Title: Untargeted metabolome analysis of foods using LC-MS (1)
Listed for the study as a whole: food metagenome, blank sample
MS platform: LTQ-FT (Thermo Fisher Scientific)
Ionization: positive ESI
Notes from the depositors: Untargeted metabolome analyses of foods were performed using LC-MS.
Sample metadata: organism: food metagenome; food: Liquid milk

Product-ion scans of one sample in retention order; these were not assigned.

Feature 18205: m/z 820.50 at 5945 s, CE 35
[
803.2068 <100>
699.3687 <71>
595.3545 <11>
251.0688 <8>
697.1367 <8>
329.2280 <7>
759.4087 <7>
784.6548 <6>
338.9789 <4>
309.1684 <4>
785.3356 <3>
597.2219 <3>
477.1772 <2>
]

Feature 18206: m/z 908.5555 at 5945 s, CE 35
[
787.3241 <100>
891.2285 <87>
683.6110 <46>
891.8525 <43>
441.2271 <41>
329.2426 <37>
699.4816 <34>
477.5195 <33>
756.7667 <30>
433.2476 <28>
889.5914 <22>
609.0031 <19>
373.0928 <18>
648.7805 <16>
881.0162 <13>
293.7835 <11>
327.2704 <10>
786.5738 <10>
]

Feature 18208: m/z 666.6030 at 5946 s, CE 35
[
610.4791 <100>
635.8650 <61>
630.5513 <36>
599.0889 <36>
616.5134 <34>
638.1494 <30>
341.1912 <29>
524.7041 <24>
628.1715 <24>
649.3112 <22>
605.4641 <22>
469.1619 <21>
557.3872 <17>
608.2421 <16>
650.1059 <15>
577.6771 <15>
328.3782 <13>
237.0580 <12>
]

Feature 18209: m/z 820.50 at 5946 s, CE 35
[
803.2803 <100>
699.2925 <60>
329.3209 <8>
477.3867 <8>
595.2176 <7>
653.2942 <6>
353.1485 <5>
688.7245 <5>
265.0448 <5>
416.4330 <4>
711.2581 <4>
784.9293 <4>
463.1392 <4>
419.4343 <4>
357.2252 <4>
655.1346 <4>
680.6435 <3>
611.1562 <3>
]

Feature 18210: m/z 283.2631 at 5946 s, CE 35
[
265.2635 <100>
247.2281 <32>
134.9536 <12>
224.8917 <11>
206.9876 <10>
239.2308 <7>
191.1633 <7>
165.0622 <7>
169.0108 <7>
91.1138 <6>
95.0305 <6>
148.9823 <5>
163.0935 <5>
109.0133 <5>
151.0599 <5>
167.1378 <5>
266.1714 <4>
213.2058 <4>
]

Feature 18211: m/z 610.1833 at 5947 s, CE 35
[
355.0765 <100>
356.1291 <60>
267.0280 <10>
282.3089 <7>
281.0697 <6>
268.0601 <6>
221.1189 <6>
592.4705 <6>
415.1865 <5>
372.0670 <4>
593.2779 <3>
250.9500 <3>
481.3383 <3>
493.8232 <2>
284.7104 <2>
340.1481 <2>
370.9078 <2>
]

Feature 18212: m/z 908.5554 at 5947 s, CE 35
[
891.4757 <100>
890.7538 <39>
787.3184 <31>
503.3837 <30>
329.2075 <18>
417.2520 <13>
311.3813 <12>
683.4039 <12>
479.2272 <11>
309.1581 <10>
515.6206 <9>
871.7827 <5>
815.8905 <3>
]

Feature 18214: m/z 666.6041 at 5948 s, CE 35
[
610.5542 <100>
546.5029 <40>
284.3373 <28>
355.4248 <27>
631.5398 <25>
649.1536 <23>
648.4665 <22>
368.0089 <21>
634.9504 <20>
589.5001 <18>
609.0873 <18>
521.1170 <16>
613.4134 <15>
291.3293 <14>
266.8045 <14>
278.9328 <11>
554.2816 <10>
642.8021 <8>
]

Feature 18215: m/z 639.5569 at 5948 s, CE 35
[
621.3254 <100>
601.6243 <53>
527.4702 <37>
406.8915 <36>
389.2050 <33>
611.6941 <18>
612.7093 <16>
590.4832 <16>
577.5354 <13>
249.0738 <11>
622.7200 <10>
439.1962 <6>
]

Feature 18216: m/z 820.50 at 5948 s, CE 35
[
699.3734 <100>
803.2256 <96>
373.3738 <12>
417.4207 <8>
575.5521 <8>
489.2742 <5>
551.4631 <5>
770.6092 <5>
269.1383 <4>
611.3434 <4>
479.3994 <4>
725.3062 <4>
505.0420 <3>
397.0983 <2>
]

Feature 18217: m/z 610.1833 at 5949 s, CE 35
[
355.0541 <100>
356.1345 <58>
592.4638 <13>
265.2223 <10>
282.1384 <9>
543.1933 <9>
372.0550 <7>
266.8268 <5>
416.2148 <3>
437.4308 <3>
284.9440 <3>
593.4450 <2>
283.3384 <2>
371.2170 <2>
]

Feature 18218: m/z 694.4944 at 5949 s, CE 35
[
663.3642 <100>
398.1436 <4>
607.4543 <2>
]

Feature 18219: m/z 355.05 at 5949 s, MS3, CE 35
[
267.0807 <100>
284.9060 <7>
269.0296 <7>
202.9929 <3>
]

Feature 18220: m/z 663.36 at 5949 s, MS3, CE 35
[
607.3517 <100>
551.4009 <37>
495.2728 <12>
452.6202 <2>
]

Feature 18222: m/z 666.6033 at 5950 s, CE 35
[
610.3885 <100>
522.6174 <57>
637.7880 <37>
355.3561 <33>
311.7813 <31>
568.1317 <29>
650.0236 <25>
599.6140 <20>
497.3779 <20>
616.7059 <18>
338.2385 <15>
554.2776 <12>
630.4694 <9>
]

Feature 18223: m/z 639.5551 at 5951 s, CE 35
[
553.5977 <100>
621.4479 <91>
389.2479 <88>
611.5856 <75>
204.9999 <61>
371.4003 <56>
406.9468 <52>
368.9387 <35>
247.0279 <26>
222.9164 <23>
276.2236 <22>
249.1360 <17>
]

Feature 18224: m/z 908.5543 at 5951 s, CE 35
[
891.4417 <100>
787.3510 <60>
880.6144 <31>
401.3808 <17>
683.3745 <16>
551.6970 <13>
416.6500 <13>
847.5369 <11>
418.9535 <10>
693.0259 <10>
743.1371 <9>
608.2323 <8>
894.3836 <8>
477.3023 <7>
652.8985 <5>
605.5871 <4>
734.6485 <4>
]

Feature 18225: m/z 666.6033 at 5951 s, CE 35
[
649.6532 <100>
523.6781 <46>
583.5129 <37>
457.2211 <36>
327.6716 <34>
447.0588 <34>
386.4103 <29>
600.6750 <29>
625.9346 <29>
597.7320 <29>
397.8987 <27>
328.9172 <23>
529.1790 <21>
599.6537 <20>
415.1732 <19>
453.0014 <18>
521.5287 <17>
461.0522 <12>
]

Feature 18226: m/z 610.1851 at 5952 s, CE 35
[
355.0708 <100>
356.1359 <80>
357.1428 <56>
594.7668 <34>
593.3890 <28>
280.9328 <16>
507.2131 <14>
576.5556 <9>
282.1614 <9>
283.1519 <9>
595.5618 <8>
266.9197 <7>
287.1437 <6>
267.8943 <5>
417.0201 <5>
582.3613 <5>
243.1596 <5>
317.2063 <5>
]

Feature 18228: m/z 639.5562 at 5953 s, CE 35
[
389.2916 <100>
621.4371 <67>
371.3786 <27>
611.7646 <18>
317.1816 <15>
387.1362 <10>
250.9515 <9>
291.3225 <7>
369.4465 <7>
265.2569 <7>
484.7375 <6>
341.2084 <6>
373.2339 <5>
273.2183 <5>
457.1177 <5>
577.5471 <5>
569.1601 <5>
589.6426 <4>
]

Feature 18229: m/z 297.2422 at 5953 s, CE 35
[
279.2709 <100>
239.2207 <16>
261.2164 <7>
211.1080 <7>
197.0733 <6>
221.1298 <4>
146.9520 <3>
153.0459 <3>
182.9957 <3>
125.0422 <3>
194.7774 <3>
175.2191 <2>
254.2264 <2>
]

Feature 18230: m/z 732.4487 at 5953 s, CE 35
[
715.2503 <100>
611.3842 <56>
506.9038 <23>
477.0641 <7>
713.8252 <6>
567.2244 <6>
311.3046 <4>
469.7942 <3>
606.5314 <3>
221.0244 <2>
]

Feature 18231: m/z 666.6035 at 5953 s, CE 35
[
649.4650 <100>
597.3583 <82>
439.3849 <62>
335.3726 <57>
377.1222 <56>
577.3588 <47>
457.4646 <46>
331.3752 <45>
411.3952 <43>
569.0019 <31>
499.3841 <21>
279.1733 <19>
566.3812 <17>
437.1108 <15>
623.6440 <14>
358.3698 <13>
650.1301 <13>
453.3853 <12>
]

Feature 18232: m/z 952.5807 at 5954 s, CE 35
[
935.3887 <100>
831.3724 <65>
725.4105 <39>
933.8128 <24>
603.6736 <20>
371.2894 <20>
756.7589 <15>
812.4999 <15>
384.1299 <13>
357.2835 <11>
899.8898 <10>
282.7646 <9>
401.2386 <8>
936.0504 <8>
271.0070 <6>
891.5646 <6>
329.1022 <4>
611.4070 <2>
]

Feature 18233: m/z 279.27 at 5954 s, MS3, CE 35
[
237.2765 <100>
261.1931 <41>
221.2099 <38>
177.1174 <31>
153.2031 <28>
96.6828 <26>
108.9754 <20>
81.0885 <17>
149.3262 <16>
141.3315 <16>
175.1821 <12>
203.2961 <12>
261.8882 <11>
]

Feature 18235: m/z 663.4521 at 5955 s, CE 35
[
607.4592 <100>
551.2599 <57>
327.1838 <10>
541.6850 <3>
589.1726 <2>
309.3484 <2>
]

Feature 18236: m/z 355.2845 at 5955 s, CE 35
[
337.3186 <100>
263.1721 <36>
313.7884 <18>
245.2248 <16>
266.8861 <7>
281.2759 <7>
211.0366 <6>
265.1702 <5>
163.0468 <4>
319.3487 <3>
225.0757 <3>
228.9514 <3>
120.9266 <3>
255.2023 <2>
]

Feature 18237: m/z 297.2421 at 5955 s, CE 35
[
279.1707 <100>
239.2683 <12>
261.2320 <8>
196.7931 <6>
251.2365 <5>
281.1508 <4>
225.0611 <4>
221.2310 <4>
233.0427 <4>
254.9920 <3>
253.2432 <3>
255.9025 <3>
202.8571 <3>
211.0692 <3>
]

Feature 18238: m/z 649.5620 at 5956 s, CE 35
[
575.5777 <100>
593.5107 <49>
573.2917 <42>
369.4503 <39>
397.2010 <35>
612.2547 <24>
572.4580 <24>
632.2890 <22>
550.9670 <15>
311.0098 <13>
545.2841 <13>
291.2451 <9>
]

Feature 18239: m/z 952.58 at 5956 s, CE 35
[
593.1750 <100>
697.5939 <96>
786.4865 <81>
309.2307 <62>
760.7658 <32>
]
